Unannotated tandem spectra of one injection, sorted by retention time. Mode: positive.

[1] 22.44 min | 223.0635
Ion m/z       norm. int.
223.064       100.00
149.925       43.68
147.886       37.35
137.080       36.79

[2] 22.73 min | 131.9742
Ion m/z       norm. int.
90.904        100.00
86.097        49.39
122.019       34.28
126.924       28.52
121.966       27.32
62.930        26.15
99.004        21.25
97.010        12.26
100.024       10.99
108.914       10.72
92.011        9.50
118.035       8.28
79.092        6.07
60.045        6.06

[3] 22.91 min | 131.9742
Ion m/z       norm. int.
90.904        100.00
86.097        93.82
122.019       53.55
62.930        44.88
121.966       40.73
97.010        35.63
99.004        35.49
126.924       33.00
98.008        24.38
108.914       19.74
118.035       15.19
100.025       14.56
54.946        9.19
108.891       9.13

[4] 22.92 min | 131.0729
Ion m/z       norm. int.
131.073       100.00
125.961       32.91
107.951       9.41
88.005        6.30
93.037        5.63
97.009        5.29
89.940        5.15
71.930        4.97
91.054        4.35
92.014        4.31
95.108        3.83

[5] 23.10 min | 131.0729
Ion m/z       norm. int.
131.073       100.00
125.961       18.08
87.005        10.36
97.010        10.00
71.930        4.82
96.010        4.56
88.005        3.88
107.951       3.69
80.932        3.38
65.896        2.81
70.999        2.48
52.935        2.14

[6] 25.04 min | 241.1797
Ion m/z       norm. int.
200.237       100.00
241.179       31.35
71.086        25.76
57.071        17.82
141.127       14.64
181.159       9.58
92.013        9.36
81.071        8.99
79.086        8.02
97.981        6.63
55.982        5.63

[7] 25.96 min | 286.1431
Ion m/z       norm. int.
201.054       100.00
286.143       75.73
135.044       19.24
115.055       7.97
143.049       6.87
112.076       5.07
171.043       4.51
173.059       4.32
69.071        3.59
268.261       3.41
78.960        3.00

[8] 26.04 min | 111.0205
Ion m/z       norm. int.
97.010        100.00
88.005        43.55
111.021       39.53
78.995        27.83
106.015       17.97
69.071        5.92
59.091        3.03

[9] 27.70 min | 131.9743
Ion m/z       norm. int.
90.904        100.00
86.097        52.00
62.930        37.60
121.966       34.50
122.019       33.81
126.925       27.83
97.010        27.64
118.035       18.14
100.025       16.71
108.914       16.69
99.004        10.66
88.005        10.39
98.008        9.90
101.114       5.86
112.140       5.80

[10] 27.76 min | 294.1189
Ion m/z       norm. int.
181.994       100.00
135.989       76.27
163.983       16.70
71.086        12.44
57.071        11.04
136.973       10.72
78.968        4.28
175.886       4.26
97.108        4.10
63.045        4.02
53.034        3.73

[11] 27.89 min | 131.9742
Ion m/z       norm. int.
90.904        100.00
86.097        55.37
121.966       44.80
62.930        39.67
97.010        29.13
126.924       21.11
122.019       19.13
99.003        17.74
108.914       16.16
118.035       14.32
98.008        14.28
100.025       13.89
88.005        9.95
55.935        7.22
90.948        6.80
56.966        5.92

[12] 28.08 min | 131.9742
Ion m/z       norm. int.
90.904        100.00
86.097        50.63
121.966       39.45
97.010        39.04
62.930        32.25
126.924       31.23
122.019       30.52
98.008        28.49
100.025       17.30
88.005        16.21
108.914       15.64
99.004        14.50
118.035       12.82
89.002        9.96
115.964       8.72
113.964       5.63
73.096        5.55
83.087        4.39

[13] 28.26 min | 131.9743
Ion m/z       norm. int.
90.904        100.00
121.966       42.46
86.097        41.63
62.930        40.23
126.924       28.17
108.914       26.29
122.019       24.17
97.010        23.07
100.025       17.82
88.005        15.88
98.008        13.54
99.003        11.81
118.035       11.08
55.084        4.83
65.924        4.62
51.964        4.34

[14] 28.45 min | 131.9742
Ion m/z       norm. int.
90.904        100.00
86.097        43.21
121.966       39.82
97.010        37.23
62.930        30.59
126.924       24.15
122.019       21.96
88.005        21.95
98.007        20.61
108.914       19.65
118.035       10.60
99.004        8.68
100.025       8.01
89.002        6.93
92.010        6.88
118.967       6.44
115.964       5.41
88.092        4.94

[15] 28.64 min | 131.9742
Ion m/z       norm. int.
90.904        100.00
97.010        34.33
121.966       32.23
86.097        30.86
62.930        28.83
126.924       28.27
122.019       24.34
98.007        23.89
108.914       18.87
88.005        17.36
100.025       12.89
99.004        11.91
89.002        11.58
106.015       7.21
72.938        6.43
118.035       4.73
105.884       4.59
131.974       4.14

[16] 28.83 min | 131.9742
Ion m/z       norm. int.
90.904        100.00
86.097        39.53
97.010        34.69
62.930        34.40
121.966       29.71
126.924       25.46
88.005        21.46
122.019       20.87
108.914       20.01
98.007        14.87
99.004        11.10
100.025       10.42
89.003        8.65
118.035       5.93
106.015       5.88
115.964       5.42
92.012        4.62
122.012       4.49

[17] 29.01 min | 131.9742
Ion m/z       norm. int.
90.904        100.00
121.966       38.70
86.097        37.65
97.010        34.99
126.924       28.64
62.930        25.61
108.914       18.30
88.005        16.93
98.008        16.37
122.019       16.05
118.035       11.02
100.025       10.94
99.004        10.50
107.013       7.34
72.938        6.32
106.015       5.44
89.002        4.73
131.975       4.32

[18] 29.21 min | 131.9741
Ion m/z       norm. int.
90.904        100.00
86.097        56.59
121.966       47.12
62.930        42.58
122.019       33.79
126.924       28.03
97.010        27.42
108.914       21.00
98.007        20.57
88.005        19.07
100.025       16.20
99.003        12.94
118.035       11.68
90.948        8.98
89.002        8.81
113.964       8.53
107.012       6.54
57.064        6.40

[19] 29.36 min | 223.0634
Ion m/z       norm. int.
223.063       100.00
170.400       26.59
81.091        19.74
67.278        17.47
85.077        15.05

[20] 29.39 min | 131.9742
Ion m/z       norm. int.
90.904        100.00
121.966       48.73
62.930        44.58
86.097        34.28
97.010        32.30
126.925       27.44
108.914       23.34
88.005        15.84
122.019       15.01
98.008        13.54
118.035       9.81
100.025       8.42
131.974       5.82
107.013       5.28
106.015       4.92
99.004        4.83
72.938        4.47
55.935        4.20

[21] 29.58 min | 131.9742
Ion m/z       norm. int.
90.904        100.00
97.010        60.79
121.966       34.91
86.097        33.52
62.930        31.91
98.007        30.05
126.924       24.35
108.914       19.53
88.005        16.09
122.019       15.33
100.025       13.48
107.013       12.85
99.004        12.60
106.015       9.65
89.002        9.12
118.035       8.93
115.964       8.70
90.948        5.98

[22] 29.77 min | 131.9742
Ion m/z       norm. int.
90.904        100.00
121.966       32.91
86.097        28.71
126.924       27.61
108.914       24.82
97.010        22.79
62.930        21.11
122.019       9.88
88.005        9.63
98.008        7.56
100.025       5.90
99.004        5.81
118.035       5.73
89.002        5.03
90.948        4.82
131.974       4.15
106.015       3.92
103.956       3.01

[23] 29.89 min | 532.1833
Ion m/z       norm. int.
532.183       100.00
391.036       18.29
89.060        17.77
92.010        15.32
207.054       14.93
525.286       13.60
133.086       13.48
92.015        12.30
233.069       12.25
277.097       9.88
251.080       9.53
163.028       8.18
201.971       6.01
454.095       5.98

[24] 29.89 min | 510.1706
Ion m/z       norm. int.
510.171       100.00
391.036       26.66
233.070       20.87
89.060        20.53
92.012        19.79
163.027       16.64
481.262       15.36
207.054       14.28
277.094       13.59
251.080       12.98
409.042       9.52
133.086       8.91
131.040       7.42
321.123       7.42
290.190       6.40

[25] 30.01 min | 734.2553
Ion m/z       norm. int.
391.035       100.00
89.060        94.63
717.228       53.86
133.086       50.44
734.254       26.42
435.061       20.52
479.088       15.28
409.045       9.99
177.112       9.20
92.014        6.55
87.045        6.05
681.680       5.34
197.175       3.69
92.008        3.55
523.114       3.42
182.864       3.17
378.743       3.17
545.087       3.11

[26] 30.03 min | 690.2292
Ion m/z       norm. int.
391.036       100.00
89.060        78.47
673.201       62.50
133.086       39.31
690.227       28.86
435.062       19.60
479.087       11.52
390.987       8.25
177.112       7.90
92.011        6.66
409.045       5.54
322.187       4.83
113.937       4.04

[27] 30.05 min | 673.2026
Ion m/z       norm. int.
89.060        100.00
391.036       92.38
133.086       48.22
435.062       40.09
673.202       29.71
479.091       25.90
177.111       16.65
92.012        11.52
409.047       11.09
577.734       5.62
129.906       5.52
650.131       5.28
142.033       5.04

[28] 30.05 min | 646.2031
Ion m/z       norm. int.
629.177       100.00
391.035       92.29
89.060        84.72
133.086       32.28
435.062       20.81
409.044       11.55
479.085       10.30
646.203       9.77
92.010        7.64
177.112       7.02
306.361       5.73
388.826       5.14

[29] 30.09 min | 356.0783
Ion m/z       norm. int.
179.034       100.00
180.037       70.70
356.079       60.89
197.044       52.25
300.094       41.41
198.048       36.06
299.091       11.63
139.051       7.37
161.064       6.79
152.059       5.75
346.076       5.75
174.073       5.26
207.054       4.82
163.028       4.73
251.079       3.86
126.043       3.14

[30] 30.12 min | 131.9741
Ion m/z       norm. int.
90.904        100.00
97.010        31.71
121.966       31.20
126.924       29.54
62.930        29.32
86.097        24.69
108.914       22.18
88.005        14.64
122.019       13.70
98.008        11.77
89.003        9.70
100.025       8.95
118.035       7.68
99.004        5.61
131.974       4.36
60.045        3.98
106.015       3.63
88.023        3.10

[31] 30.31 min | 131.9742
Ion m/z       norm. int.
90.904        100.00
121.966       28.61
97.010        26.68
62.930        26.49
126.924       26.37
88.005        22.12
86.097        20.37
108.914       20.17
98.008        15.98
89.003        11.49
106.015       11.22
122.020       9.69
100.025       8.31
115.964       5.36
90.948        5.17
118.035       4.56
92.012        4.37
113.964       4.11

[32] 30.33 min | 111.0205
Ion m/z       norm. int.
97.010        100.00
88.005        40.09
106.015       22.96
111.021       10.58
78.995        8.29
87.005        5.05
69.071        3.44

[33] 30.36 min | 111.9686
Ion m/z       norm. int.
98.008        100.00
88.953        47.90
70.943        39.11
89.003        38.87
106.963       29.22
107.013       12.24
97.010        5.43

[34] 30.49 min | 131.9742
Ion m/z       norm. int.
90.904        100.00
121.966       36.82
62.930        31.35
126.924       27.22
97.010        26.42
86.097        25.98
108.914       17.29
98.008        15.28
88.005        12.16
122.019       11.91
100.025       7.68
106.015       6.46
99.004        5.92
118.035       5.34
107.013       4.97
72.938        4.45
90.948        3.97
131.975       3.96

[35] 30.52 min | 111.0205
Ion m/z       norm. int.
97.010        100.00
88.005        57.28
106.015       18.29
111.021       12.00
78.995        7.72
87.005        7.56
69.071        3.74
79.000        3.10

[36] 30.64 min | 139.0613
Ion m/z       norm. int.
116.972       100.00
139.061       79.00
69.046        58.54
115.964       27.44
57.936        20.89
111.067       7.86
121.051       4.82
112.051       4.42
98.962        4.21
93.070        3.84
80.964        3.55
121.040       3.31

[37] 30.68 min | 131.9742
Ion m/z       norm. int.
90.904        100.00
86.097        26.12
126.924       26.05
121.966       25.56
62.930        23.13
97.010        22.79
108.914       19.48
88.005        13.46
98.007        12.49
122.019       7.75
89.003        6.41
99.004        5.78
118.034       5.69
100.025       5.62
115.964       5.26
90.948        4.27
106.015       4.16
72.938        4.14

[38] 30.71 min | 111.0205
Ion m/z       norm. int.
97.010        100.00
88.005        42.11
106.015       17.92
111.021       11.41
78.995        5.76
87.004        5.64

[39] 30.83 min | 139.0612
Ion m/z       norm. int.
116.972       100.00
139.061       79.83
69.046        67.04
115.964       24.16
57.936        21.24
111.067       8.50
98.962        4.83
97.065        3.80
121.040       3.60
121.051       3.45
93.070        3.25

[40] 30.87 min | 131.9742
Ion m/z       norm. int.
90.904        100.00
97.010        50.83
121.966       47.29
62.930        40.38
86.097        31.98
98.008        29.22
126.924       23.07
88.005        21.59
108.914       20.41
106.015       17.81
115.964       13.17
100.025       9.74
89.003        8.97
122.020       8.58
118.035       6.96
107.013       6.46
108.958       6.29
99.004        4.89

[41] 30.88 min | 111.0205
Ion m/z       norm. int.
97.010        100.00
88.005        38.70
106.015       24.90
111.021       9.46
87.004        8.39
78.995        7.51

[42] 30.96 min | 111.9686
Ion m/z       norm. int.
98.008        100.00
88.953        59.67
70.943        44.29
89.002        44.21
106.963       35.30
107.012       21.01
97.010        8.98
88.005        5.65
111.968       5.53
107.001       3.48

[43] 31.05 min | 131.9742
Ion m/z       norm. int.
90.904        100.00
97.010        61.38
121.966       44.02
62.930        34.86
98.007        33.79
86.097        31.13
126.925       28.93
88.005        27.54
108.914       23.32
106.015       21.00
89.003        12.76
115.964       10.28
122.019       10.10
107.013       10.00
90.948        8.73
100.025       7.93
117.960       6.20
118.035       6.04

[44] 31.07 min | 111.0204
Ion m/z       norm. int.
97.010        100.00
88.005        41.50
106.015       24.69
111.021       9.32
87.005        6.24
78.995        6.24
96.010        3.85

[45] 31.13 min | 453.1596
Ion m/z       norm. int.
373.203       100.00
347.187       14.94
453.162       12.78
179.000       12.16
205.015       7.42
129.858       6.18
257.120       6.15
328.681       5.82
72.007        5.69
72.899        5.20

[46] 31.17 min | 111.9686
Ion m/z       norm. int.
98.008        100.00
89.002        55.42
88.953        44.07
70.943        42.09
106.963       30.20
107.013       20.08
97.010        9.97
111.968       7.22
88.005        6.13

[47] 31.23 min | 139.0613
Ion m/z       norm. int.
116.972       100.00
139.061       66.11
69.046        55.13
115.964       25.34
57.936        22.33
111.067       8.73
72.938        4.26
121.040       4.05
121.051       3.30
112.051       3.05

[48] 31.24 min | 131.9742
Ion m/z       norm. int.
90.904        100.00
97.010        63.67
121.966       38.45
62.930        34.23
98.008        32.86
88.005        29.15
86.097        26.61
126.924       25.24
108.914       17.18
106.015       15.61
89.002        13.53
115.964       9.22
100.025       7.32
118.035       7.31
90.948        7.01
122.020       6.41
107.013       5.77
113.964       4.33

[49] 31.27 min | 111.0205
Ion m/z       norm. int.
97.010        100.00
88.005        45.53
106.015       18.79
111.021       10.00
87.005        6.19
78.995        5.77
69.071        3.78
96.010        3.63

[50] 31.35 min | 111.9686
Ion m/z       norm. int.
98.008        100.00
88.953        47.78
89.002        46.17
70.943        42.94
106.963       26.98
107.013       17.04
111.969       7.95
97.010        7.34
88.005        7.08

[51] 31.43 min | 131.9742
Ion m/z       norm. int.
90.904        100.00
97.010        57.37
121.966       43.24
62.930        34.30
86.097        30.42
88.005        29.52
98.008        26.46
126.924       23.69
108.914       22.18
89.002        13.05
106.015       10.69
100.025       8.97
115.965       8.04
131.974       7.57
118.035       6.57
122.019       6.37
107.013       6.30
113.964       5.78

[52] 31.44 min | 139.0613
Ion m/z       norm. int.
116.972       100.00
139.061       75.93
69.045        59.03
115.964       32.81
57.936        25.93
111.067       9.64
98.962        4.62
121.051       4.45
112.050       4.42
121.101       3.52
93.070        3.03

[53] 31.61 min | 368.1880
Ion m/z       norm. int.
327.161       100.00
309.150       63.23
307.136       26.54
345.171       16.00
325.146       11.68
114.984       6.05
203.773       5.25
138.119       4.63
52.013        4.21

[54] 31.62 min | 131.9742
Ion m/z       norm. int.
90.904        100.00
97.010        57.37
121.966       46.00
62.930        35.45
86.097        34.13
98.008        31.08
126.925       21.07
88.005        18.41
108.914       16.02
106.015       14.54
89.002        12.74
122.019       9.23
100.025       8.80
115.964       8.13
131.974       8.01
118.035       6.02
90.948        5.88
107.013       5.55

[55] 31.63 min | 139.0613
Ion m/z       norm. int.
116.972       100.00
139.061       62.21
69.046        55.32
115.964       28.76
57.936        26.49
111.067       6.17
121.040       3.62
121.101       3.48
97.065        3.45
112.050       3.42
69.071        3.35
93.071        3.26
98.962        3.21
133.975       3.13

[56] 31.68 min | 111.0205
Ion m/z       norm. int.
97.010        100.00
88.005        42.38
106.015       18.18
111.021       7.10
78.995        5.26
87.005        4.11
96.010        3.09
69.071        3.07

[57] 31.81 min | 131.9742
Ion m/z       norm. int.
90.904        100.00
121.966       40.38
97.010        38.57
62.930        38.33
86.097        27.42
88.005        22.92
98.007        22.88
126.925       22.02
108.914       19.35
89.002        12.90
100.025       9.20
115.964       8.94
106.015       7.44
131.974       6.98
122.019       5.17
118.035       4.67
72.938        3.94
107.013       3.83

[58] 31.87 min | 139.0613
Ion m/z       norm. int.
116.972       100.00
139.061       63.23
69.045        53.37
115.964       26.49
57.936        24.85
111.066       6.60
112.051       4.23
113.964       3.66
98.962        3.24

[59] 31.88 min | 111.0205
Ion m/z       norm. int.
97.010        100.00
88.005        52.49
106.015       18.07
87.005        8.22
111.021       7.60
78.995        6.02
96.010        3.14

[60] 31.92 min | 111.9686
Ion m/z       norm. int.
98.008        100.00
89.002        51.81
88.953        42.43
70.943        39.11
106.963       30.35
107.013       17.98
97.010        12.74
111.968       6.87
88.005        4.82
92.013        4.47

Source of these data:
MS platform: Q Exactive
Study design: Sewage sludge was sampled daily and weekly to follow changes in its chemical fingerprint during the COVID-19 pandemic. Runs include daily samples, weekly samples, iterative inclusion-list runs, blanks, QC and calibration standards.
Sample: method: iterative inclusion list acquisition; material: sewage sludge
Data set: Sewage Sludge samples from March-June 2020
